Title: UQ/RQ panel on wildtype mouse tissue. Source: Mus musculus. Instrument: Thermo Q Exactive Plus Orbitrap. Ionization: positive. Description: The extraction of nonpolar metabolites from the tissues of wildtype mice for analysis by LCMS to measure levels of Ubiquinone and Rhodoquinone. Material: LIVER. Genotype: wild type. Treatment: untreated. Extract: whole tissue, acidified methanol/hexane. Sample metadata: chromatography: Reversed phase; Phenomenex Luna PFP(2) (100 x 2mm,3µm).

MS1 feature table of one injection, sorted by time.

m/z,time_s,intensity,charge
852.599,240,2.6e4,1
900.562,240,2.6e4,-
717.528,241,3.7e4,-
928.775,241,1.6e4,-
863.628,242,2.8e4,-
872.556,242,2.2e4,-
702.415,242,1.7e4,-
825.596,243,1.8e4,-
763.617,243,2.9e4,-
645.497,243,2.1e4,-
870.698,243,1.6e4,-
652.541,244,2.4e4,-
826.592,244,2.0e4,-
661.496,244,1.9e4,-
938.456,244,1.8e4,-
601.514,245,4.1e4,-
709.497,245,3.2e4,-
685.423,245,2.4e4,-
611.179,245,2.4e4,-
895.722,245,1.9e4,-
908.542,245,1.7e4,-
612.178,245,1.7e4,-
689.530,246,2.5e4,-
645.379,246,1.7e4,-
606.457,246,3.2e4,-
605.395,246,1.9e4,-
679.481,247,3.7e4,-
659.510,247,2.5e4,-
643.513,247,1.9e4,-
607.476,247,1.8e4,-
650.481,247,1.7e4,-
626.487,248,3.0e4,-
717.556,248,2.9e4,-
723.513,248,2.8e4,-
878.500,248,2.7e4,1
731.574,248,2.6e4,-
682.498,248,2.0e4,-
655.480,248,2.0e4,-
638.655,248,1.9e4,-
616.465,249,3.4e4,-
660.493,249,2.8e4,-
694.024,249,2.8e4,-
610.500,249,2.7e4,-
611.624,249,2.6e4,-
698.537,249,2.6e4,-
906.558,249,3.8e4,-
629.493,249,3.6e4,-
635.988,249,3.1e4,-
689.519,249,3.0e4,-
606.969,249,2.2e4,-
854.583,249,2.1e4,-
668.539,249,2.1e4,-
704.517,249,2.0e4,-
648.982,250,4.1e4,-
673.524,250,4.1e4,-
751.559,250,3.9e4,2
665.008,250,3.1e4,-
765.549,250,2.9e4,-
645.501,250,2.7e4,-
781.089,250,2.7e4,-
640.537,250,2.4e4,-
632.636,250,2.2e4,1
704.527,250,2.1e4,-
702.407,250,2.0e4,-
617.446,250,1.9e4,-
737.049,250,1.6e4,2
670.518,251,2.9e4,-
820.608,251,2.6e4,-
789.615,251,2.6e4,-
831.589,251,2.1e4,-
613.506,251,2.1e4,-
604.619,251,2.0e4,-
696.525,251,1.9e4,-
699.511,251,1.6e4,-
643.529,251,3.3e4,-
640.549,251,3.1e4,-
801.588,251,2.1e4,-
905.683,251,2.0e4,-
703.549,251,2.0e4,-
741.555,251,1.8e4,-
920.715,251,1.8e4,-
710.592,251,1.7e4,-
685.410,252,3.0e4,-
698.527,252,2.3e4,-
884.690,252,2.3e4,-
922.737,252,2.0e4,-
816.644,252,1.8e4,-
635.479,253,4.0e4,-
649.491,253,3.0e4,-
723.042,253,2.9e4,-
689.525,253,2.7e4,-
860.627,253,2.1e4,-
608.476,253,2.0e4,-
865.687,253,1.9e4,-
604.456,253,3.5e4,-
851.625,253,3.3e4,1
742.565,253,3.1e4,-
743.553,253,2.6e4,-
839.125,253,2.0e4,-
638.550,253,1.9e4,-
803.591,253,1.6e4,-
693.539,254,4.3e4,-
751.573,254,3.9e4,-
880.643,254,3.0e4,-
956.725,254,2.1e4,-
726.572,254,2.0e4,-
707.528,254,3.6e4,-
607.389,254,3.6e4,-
701.543,254,3.0e4,-
673.505,254,2.8e4,-
752.624,254,2.4e4,-
604.610,254,2.1e4,-
692.546,254,2.0e4,-
618.481,254,1.8e4,-
861.634,254,1.6e4,-
684.554,255,3.1e4,-
851.614,255,3.0e4,-
699.523,255,2.4e4,-
607.383,255,2.4e4,-
705.493,255,2.1e4,-
755.571,255,2.0e4,-
693.018,256,1.7e4,-
794.087,256,3.9e4,-
879.285,256,3.8e4,1
757.577,256,3.6e4,-
652.555,256,3.4e4,-
710.612,256,2.5e4,-
776.576,256,2.0e4,-
723.503,256,2.0e4,-
727.564,256,1.9e4,-
860.641,256,1.7e4,-
694.021,256,1.7e4,-
683.525,256,1.6e4,-
641.363,257,3.6e4,-
881.646,257,3.5e4,-
663.013,257,2.7e4,-
702.397,257,2.5e4,-
925.678,257,2.4e4,1
956.730,257,2.1e4,-
714.551,257,2.1e4,-
801.600,257,2.0e4,-
918.707,257,2.0e4,-
791.544,257,2.0e4,-
941.713,257,1.9e4,-
713.548,257,1.9e4,-
852.121,257,1.8e4,-
798.545,257,1.7e4,-
914.735,257,1.7e4,-
904.665,257,1.6e4,-
840.670,257,2.4e4,-
839.653,257,2.3e4,-
742.577,257,2.3e4,-
624.550,257,2.0e4,-
696.599,257,1.9e4,-
629.472,258,3.0e4,-
730.568,258,2.9e4,-
635.455,258,2.5e4,-
630.497,258,2.5e4,-
738.641,258,2.1e4,-
824.662,258,2.0e4,-
622.548,258,1.8e4,-
654.573,258,1.8e4,-
695.593,258,1.7e4,-
604.970,258,1.7e4,-
694.602,259,3.3e4,-
766.537,259,2.9e4,-
680.586,259,2.3e4,-
898.735,259,2.1e4,-
916.699,259,2.0e4,-
650.559,259,1.8e4,-
712.570,259,1.7e4,-
944.705,259,1.6e4,-
935.730,259,3.5e4,-
631.484,259,3.3e4,-
625.389,259,3.2e4,-
936.718,259,3.0e4,-
655.481,259,2.9e4,-
804.538,259,2.3e4,-
967.714,259,1.8e4,-
660.500,259,1.8e4,-
638.570,260,2.9e4,1
829.539,260,2.6e4,1
796.536,260,2.0e4,-
766.514,261,3.3e4,-
724.494,261,2.6e4,-
755.562,261,2.1e4,-
642.213,261,2.0e4,-
628.605,261,1.8e4,-
621.435,261,3.0e4,-
762.600,261,2.8e4,-
631.476,261,2.7e4,-
699.558,261,2.1e4,-
715.545,261,2.0e4,-
781.221,262,3.4e4,-
733.553,262,2.8e4,-
643.540,262,2.7e4,-
824.674,262,2.2e4,-
808.114,262,2.5e4,-
752.519,262,2.3e4,1
792.529,262,2.0e4,-
751.523,262,2.0e4,-
675.498,262,1.9e4,-
857.662,262,1.7e4,-
713.561,262,1.6e4,-
621.442,263,2.3e4,-
840.682,263,1.9e4,-
698.543,263,1.9e4,-
929.699,263,1.8e4,-
615.588,264,2.8e4,-
815.628,264,2.7e4,-
636.566,264,2.1e4,-
871.705,264,2.0e4,-
743.593,264,1.9e4,-
954.739,264,1.6e4,-
801.595,264,2.8e4,-
870.727,264,2.7e4,-
932.680,264,2.2e4,-
943.726,264,2.1e4,1
926.721,264,2.0e4,-
756.549,265,3.1e4,-
774.579,265,2.4e4,-
700.560,265,2.4e4,-
775.571,265,2.2e4,-
731.583,265,1.8e4,-
659.525,265,4.2e4,-
922.733,265,3.9e4,-
703.561,265,3.1e4,-
894.175,265,2.7e4,-
838.704,265,2.6e4,-
841.676,265,2.4e4,-
861.620,265,2.2e4,1
860.627,265,2.0e4,-
879.624,265,1.8e4,-
708.620,265,1.7e4,1
715.581,265,1.7e4,-
616.594,265,1.6e4,-
952.740,266,1.8e4,-
681.607,266,1.7e4,-
792.670,266,1.7e4,-
923.195,266,1.7e4,-
890.674,266,1.6e4,-
855.645,267,2.2e4,-
858.657,267,1.9e4,-
856.568,267,1.7e4,-
632.643,267,2.4e4,-
951.708,267,2.2e4,-
926.736,267,2.2e4,-
899.727,267,2.2e4,-
797.547,267,1.9e4,-
630.622,268,4.3e4,-
866.690,268,3.4e4,-
756.559,268,3.0e4,-
604.618,268,2.5e4,-
914.727,268,2.5e4,-
792.691,269,3.2e4,-
609.576,269,1.7e4,-
692.607,269,2.1e4,-
764.667,269,2.1e4,-
881.662,270,3.7e4,-
794.700,270,3.4e4,-
634.442,270,3.3e4,-
838.724,270,2.3e4,-
850.723,270,2.1e4,-
716.231,270,1.9e4,-
871.182,270,1.6e4,-
925.698,270,3.4e4,-
608.570,270,3.4e4,-
681.621,270,2.6e4,-
604.605,270,2.2e4,-
679.597,270,1.8e4,-
648.575,270,1.7e4,-
611.433,270,1.6e4,-
942.737,270,1.6e4,-
738.665,271,3.5e4,-
741.486,271,3.3e4,-
793.538,271,2.6e4,-
714.462,271,2.5e4,-
826.675,271,1.8e4,-
947.690,271,1.8e4,-
750.651,272,4.3e4,-
861.610,272,4.3e4,-
803.597,272,4.1e4,-
708.635,272,4.0e4,1
731.539,272,3.9e4,-
738.644,272,3.7e4,1
905.658,272,3.5e4,-
717.549,272,3.5e4,-
767.674,272,3.4e4,-
628.514,272,3.3e4,-
855.655,272,3.2e4,-
696.633,272,2.9e4,-
971.743,272,2.7e4,1
826.689,272,2.5e4,-
967.723,272,2.5e4,-
645.442,272,2.4e4,1
754.651,272,2.3e4,-
900.780,272,2.2e4,-
965.719,272,1.7e4,-
858.673,272,4.4e4,1
652.450,272,4.4e4,-
631.492,272,4.3e4,-
712.581,272,4.3e4,1
743.618,272,4.3e4,-
625.400,272,4.3e4,1
799.655,272,4.3e4,-
852.728,272,4.3e4,-
821.565,272,4.1e4,-
916.681,272,4.1e4,-
817.619,272,4.0e4,-
733.544,272,3.9e4,-
880.753,272,3.9e4,-
931.681,272,3.9e4,-
943.717,272,3.9e4,1
805.563,272,3.8e4,-
795.566,272,3.5e4,-
710.646,272,3.2e4,-
853.742,272,3.1e4,-
849.596,272,3.1e4,-
863.618,272,3.0e4,-
629.570,272,3.0e4,-
645.558,272,3.0e4,-
929.695,272,2.9e4,-
727.603,272,2.8e4,-
602.521,272,2.7e4,-
747.557,272,2.7e4,-
741.616,272,2.7e4,-
828.681,272,2.6e4,-
609.568,272,2.6e4,-
862.633,272,2.6e4,-
653.464,272,2.5e4,-
751.667,272,2.5e4,-
930.678,272,2.4e4,-
779.538,272,2.4e4,-
693.468,272,2.4e4,1
638.658,272,2.3e4,-
737.528,272,2.3e4,-
640.492,272,2.2e4,-
666.516,272,2.2e4,-
683.531,272,2.2e4,-
958.726,272,2.1e4,-
875.628,272,2.1e4,-
703.603,272,2.1e4,-
671.582,272,2.0e4,-
829.566,272,1.9e4,-
718.539,272,1.9e4,-
874.642,272,1.8e4,-
974.747,272,1.7e4,-
695.630,272,1.6e4,-
802.611,273,4.3e4,-
887.681,273,4.3e4,-
763.527,273,4.3e4,-
872.749,273,4.0e4,-
655.477,273,4.0e4,-
801.645,273,4.0e4,-
812.500,273,3.8e4,-
780.689,273,3.8e4,1
724.654,273,3.5e4,-
696.650,273,3.3e4,1
739.513,273,3.1e4,-
903.653,273,2.9e4,-
668.624,273,2.8e4,-
840.694,273,2.7e4,-
726.577,273,2.7e4,-
621.429,273,2.6e4,-
969.720,273,2.6e4,-
820.704,273,2.6e4,-
682.624,273,2.6e4,-
674.490,273,2.5e4,-
875.788,273,2.5e4,-
638.572,273,2.4e4,-
791.540,273,2.4e4,-
964.781,273,2.3e4,-
902.675,273,2.3e4,-
707.640,273,2.3e4,-
640.599,273,2.2e4,-
607.574,273,2.2e4,-
946.750,273,2.1e4,-
972.737,273,2.0e4,-
975.749,273,2.0e4,-
619.520,273,2.0e4,-
996.788,273,1.9e4,1
986.745,273,1.7e4,-
748.538,273,1.6e4,-
927.714,273,3.4e4,-
777.545,273,2.9e4,-
742.629,273,2.8e4,-
850.756,273,2.6e4,-
827.681,273,2.6e4,-
645.456,273,2.3e4,-
796.685,273,2.0e4,-
854.721,273,1.7e4,-
704.617,273,1.6e4,-
730.246,274,4.2e4,1
764.670,274,4.0e4,1
952.777,274,2.9e4,-
671.573,274,2.3e4,-
724.510,274,2.3e4,-
956.847,274,1.6e4,-
688.503,275,2.4e4,-
706.631,275,3.4e4,-
